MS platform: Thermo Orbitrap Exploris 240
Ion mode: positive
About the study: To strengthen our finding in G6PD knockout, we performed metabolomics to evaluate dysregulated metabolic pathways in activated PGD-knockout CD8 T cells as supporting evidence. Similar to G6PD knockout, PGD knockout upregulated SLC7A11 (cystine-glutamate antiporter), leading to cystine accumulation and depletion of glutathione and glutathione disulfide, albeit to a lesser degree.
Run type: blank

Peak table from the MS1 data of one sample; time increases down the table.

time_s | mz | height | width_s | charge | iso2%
669 | 310.235 | 4.0e3 | 37 | - | -
671 | 158.585 | 6.2e3 | 71 | - | -
671 | 309.042 | 4.7e3 | 10 | - | -
671 | 305.899 | 4.4e3 | 37 | - | -
673 | 205.068 | 6.5e4 | 15 | - | -
673 | 195.118 | 3.7e4 | 25 | - | -
673 | 239.141 | 2.8e4 | 62 | - | -
673 | 227.050 | 9.9e3 | 21 | - | -
673 | 249.032 | 8.4e3 | 14 | - | -
673 | 132.099 | 4.1e3 | 15 | - | -
673 | 331.002 | 4.1e3 | 31 | - | -
673 | 369.227 | 3.8e3 | 25 | - | -
675 | 386.199 | 4.3e3 | 27 | - | -
675 | 363.310 | 3.5e3 | 21 | - | -
677 | 438.378 | 5.5e3 | 86 | - | -
677 | 209.138 | 4.8e3 | 79 | - | -
677 | 288.991 | 4.5e3 | 43 | - | -
677 | 614.483 | 4.4e3 | 33 | - | -
677 | 213.184 | 4.1e3 | 15 | - | -
677 | 399.891 | 4.1e3 | 23 | - | -
677 | 468.887 | 4.0e3 | 41 | - | -
677 | 288.087 | 3.7e3 | 13 | - | -
679 | 239.141 | 2.3e4 | 35 | - | -
679 | 227.658 | 1.3e4 | 64 | - | -
679 | 300.216 | 7.5e3 | 25 | - | -
679 | 351.158 | 6.9e3 | 79 | - | -
679 | 164.995 | 5.1e3 | 50 | - | -
679 | 298.186 | 4.7e3 | 56 | - | -
680 | 218.107 | 2.6e4 | 166 | - | -
680 | 401.887 | 4.7e3 | 46 | - | -
680 | 157.089 | 4.2e3 | 23 | - | -
682 | 179.065 | 1.9e4 | 166 | - | -
682 | 346.946 | 1.2e4 | 145 | - | -
682 | 267.009 | 9.3e3 | 190 | - | -
682 | 283.184 | 6.3e3 | 17 | - | -
682 | 302.206 | 5.0e3 | 63 | - | -
682 | 189.019 | 4.8e3 | 60 | - | -
682 | 339.874 | 4.3e3 | 33 | - | -
682 | 243.972 | 4.2e3 | 15 | - | -
684 | 252.939 | 5.5e4 | 75 | - | -
684 | 277.105 | 1.7e4 | 69 | - | -
684 | 322.847 | 9.3e3 | 137 | - | -
684 | 341.872 | 5.4e3 | 69 | - | -
684 | 123.055 | 5.2e3 | 27 | - | -
686 | 269.966 | 5.5e3 | 42 | - | -
686 | 153.131 | 4.7e3 | 29 | - | -
686 | 224.912 | 4.6e3 | 52 | - | -
686 | 308.885 | 4.4e3 | 14 | - | -
688 | 250.941 | 6.2e4 | 75 | - | -
688 | 297.202 | 4.9e4 | 58 | - | -
688 | 253.175 | 2.6e4 | 52 | - | -
688 | 447.347 | 5.1e3 | 55 | - | -
688 | 172.169 | 4.4e3 | 29 | - | -
688 | 127.075 | 4.0e3 | 13 | - | -
690 | 195.126 | 6.3e4 | 10 | - | -
690 | 195.117 | 2.9e4 | 73 | - | -
690 | 383.876 | 6.2e3 | 141 | - | -
690 | 123.040 | 4.8e3 | 48 | - | -
692 | 239.155 | 2.4e4 | 27 | - | -
692 | 136.021 | 4.5e3 | 27 | - | -
692 | 202.083 | 4.5e3 | 38 | - | -
692 | 217.111 | 4.1e3 | 17 | - | -
692 | 461.358 | 3.8e3 | 11 | - | -
694 | 348.176 | 1.2e4 | 86 | - | -
694 | 324.158 | 7.9e3 | 84 | - | -
696 | 302.939 | 1.2e4 | 193 | - | -
696 | 298.205 | 4.6e3 | 37 | - | -
696 | 220.970 | 4.2e3 | 30 | - | -
696 | 129.102 | 4.0e3 | 21 | - | -
698 | 242.972 | 6.8e4 | 191 | - | -
698 | 400.887 | 1.7e4 | 190 | - | -
698 | 322.910 | 1.4e4 | 116 | - | -
698 | 212.149 | 7.5e3 | 85 | - | -
698 | 138.992 | 6.3e3 | 67 | - | -
698 | 346.232 | 6.1e3 | 65 | - | -
698 | 195.135 | 5.8e3 | 27 | - | -
698 | 185.116 | 5.4e3 | 40 | - | -
698 | 187.224 | 4.3e3 | 17 | - | -
700 | 404.953 | 5.9e3 | 102 | - | -
700 | 424.363 | 4.9e3 | 79 | - | -
702 | 264.954 | 3.9e4 | 168 | - | -
702 | 404.858 | 2.1e4 | 168 | - | -
702 | 258.946 | 8.1e3 | 154 | - | -
702 | 300.215 | 7.4e3 | 11 | - | -
702 | 266.914 | 6.7e3 | 344 | - | -
702 | 189.052 | 6.2e3 | 101 | - | -
702 | 365.157 | 5.9e3 | 156 | - | -
702 | 183.077 | 4.7e3 | 75 | - | -
703 | 157.079 | 1.1e4 | 55 | - | -
703 | 233.211 | 5.2e3 | 53 | - | -
703 | 217.098 | 4.7e3 | 65 | - | -
703 | 350.199 | 4.2e3 | 34 | - | -
703 | 386.200 | 4.0e3 | 9 | - | -
705 | 422.869 | 7.6e3 | 162 | - | -
705 | 326.975 | 5.7e3 | 135 | - | -
705 | 215.125 | 5.2e3 | 34 | - | -
705 | 261.242 | 4.6e3 | 88 | - | -
705 | 324.975 | 3.9e3 | 36 | - | -
705 | 316.920 | 3.6e3 | 19 | - | -
707 | 144.986 | 8.7e3 | 11 | - | -
707 | 318.900 | 6.8e3 | 75 | - | -
707 | 444.851 | 6.1e3 | 141 | - | -
707 | 337.129 | 5.0e3 | 30 | - | -
707 | 552.214 | 4.4e3 | 32 | - | -
707 | 446.905 | 4.3e3 | 34 | - | -
709 | 195.128 | 3.5e4 | 146 | - | -
709 | 239.142 | 2.9e4 | 31 | - | -
709 | 157.088 | 1.4e4 | 98 | - | -
709 | 174.081 | 1.0e4 | 149 | - | -
709 | 151.100 | 6.0e3 | 22 | - | -
709 | 474.893 | 5.8e3 | 141 | - | -
709 | 204.939 | 5.4e3 | 49 | - | -
709 | 442.814 | 5.3e3 | 111 | - | -
709 | 356.212 | 5.0e3 | 25 | - | -
709 | 288.991 | 4.8e3 | 30 | - | -
709 | 426.935 | 4.8e3 | 122 | - | -
709 | 344.209 | 3.8e3 | 13 | - | -
711 | 564.359 | 5.6e3 | 84 | - | -
711 | 758.221 | 5.0e3 | 115 | - | -
711 | 146.977 | 4.9e3 | 36 | - | -
713 | 227.656 | 9.9e3 | 32 | - | -
713 | 275.258 | 5.6e3 | 77 | - | -
713 | 152.948 | 4.7e3 | 75 | - | -
713 | 205.143 | 4.7e3 | 46 | - | -
713 | 308.886 | 4.4e3 | 23 | - | -
715 | 194.900 | 6.2e3 | 48 | - | -
715 | 234.067 | 6.1e3 | 36 | - | -
715 | 393.209 | 5.7e3 | 93 | - | -
715 | 198.112 | 5.2e3 | 20 | - | -
715 | 331.002 | 4.2e3 | 23 | - | -
716 | 157.079 | 1.2e4 | 48 | - | -
716 | 234.133 | 1.0e4 | 12 | - | -
716 | 193.039 | 6.7e3 | 85 | - | -
716 | 405.858 | 5.2e3 | 93 | - | -
718 | 277.107 | 2.0e4 | 42 | - | -
718 | 173.057 | 1.8e4 | 170 | - | -
718 | 273.167 | 5.3e3 | 50 | - | -
718 | 200.183 | 4.8e3 | 76 | - | -
718 | 293.196 | 4.7e3 | 79 | - | -
718 | 243.972 | 4.5e3 | 28 | - | -
720 | 275.095 | 4.9e3 | 27 | - | -
722 | 194.117 | 4.8e4 | 35 | - | -
722 | 326.881 | 1.4e4 | 148 | - | -
722 | 159.082 | 7.1e3 | 168 | - | -
722 | 303.903 | 6.5e3 | 136 | - | -
722 | 123.116 | 5.4e3 | 111 | - | -
722 | 213.184 | 4.9e3 | 12 | - | -
725 | 151.011 | 1.9e4 | 51 | - | -
725 | 409.199 | 6.9e3 | 42 | - | -
725 | 381.880 | 6.8e3 | 138 | - | -
725 | 160.152 | 6.2e3 | 58 | - | -
725 | 194.886 | 5.9e3 | 120 | - | -
725 | 170.080 | 5.4e3 | 27 | - | -
725 | 209.138 | 5.1e3 | 39 | - | -
725 | 146.984 | 4.4e3 | 22 | - | -
725 | 244.190 | 4.2e3 | 27 | - | -
727 | 326.185 | 1.3e5 | 275 | - | -
727 | 328.180 | 4.4e4 | 274 | - | -
727 | 276.149 | 6.9e3 | 71 | - | -
727 | 316.284 | 6.3e3 | 140 | - | -
727 | 138.091 | 6.2e3 | 166 | - | -
727 | 330.178 | 6.1e3 | 329 | - | -
727 | 302.910 | 5.7e3 | 53 | - | -
727 | 164.078 | 5.1e3 | 164 | - | -
729 | 212.069 | 2.2e4 | 72 | - | -
729 | 195.132 | 1.2e4 | 57 | - | -
729 | 280.928 | 8.7e3 | 162 | - | -
729 | 273.141 | 7.0e3 | 215 | - | -
729 | 151.100 | 5.7e3 | 25 | - | -
729 | 403.862 | 5.7e3 | 132 | - | -
729 | 289.071 | 4.8e3 | 13 | - | -
729 | 316.211 | 4.6e3 | 27 | - | -
729 | 315.253 | 4.6e3 | 73 | - | -
729 | 262.201 | 4.3e3 | 40 | - | -
731 | 149.013 | 5.7e4 | 46 | - | -
731 | 177.044 | 5.7e3 | 34 | - | -
731 | 287.129 | 4.9e3 | 13 | - | -
733 | 257.127 | 2.8e4 | 64 | - | -
733 | 161.133 | 5.6e3 | 46 | - | -
733 | 306.191 | 4.5e3 | 21 | - | -
735 | 388.855 | 6.2e3 | 88 | - | -
735 | 127.075 | 5.5e3 | 28 | - | -
735 | 121.101 | 5.2e3 | 23 | - | -
735 | 302.184 | 4.9e3 | 38 | - | -
737 | 239.944 | 6.2e3 | 40 | - | -
737 | 301.133 | 5.3e3 | 59 | - | -
737 | 380.227 | 4.8e3 | 27 | - | -
737 | 324.975 | 4.2e3 | 19 | - | -
739 | 356.212 | 4.6e3 | 13 | - | -
739 | 288.991 | 4.5e3 | 15 | - | -
742 | 195.118 | 3.5e4 | 30 | - | -
742 | 239.141 | 2.8e4 | 42 | - | -
742 | 386.848 | 7.9e3 | 150 | - | -
742 | 201.159 | 5.0e3 | 34 | - | -
744 | 241.154 | 1.3e4 | 15 | - | -
744 | 192.888 | 6.8e3 | 139 | - | -
744 | 172.109 | 5.3e3 | 46 | - | -
746 | 283.167 | 1.3e4 | 94 | - | -
746 | 328.935 | 6.6e3 | 130 | - | -
746 | 330.196 | 6.1e3 | 50 | - | -
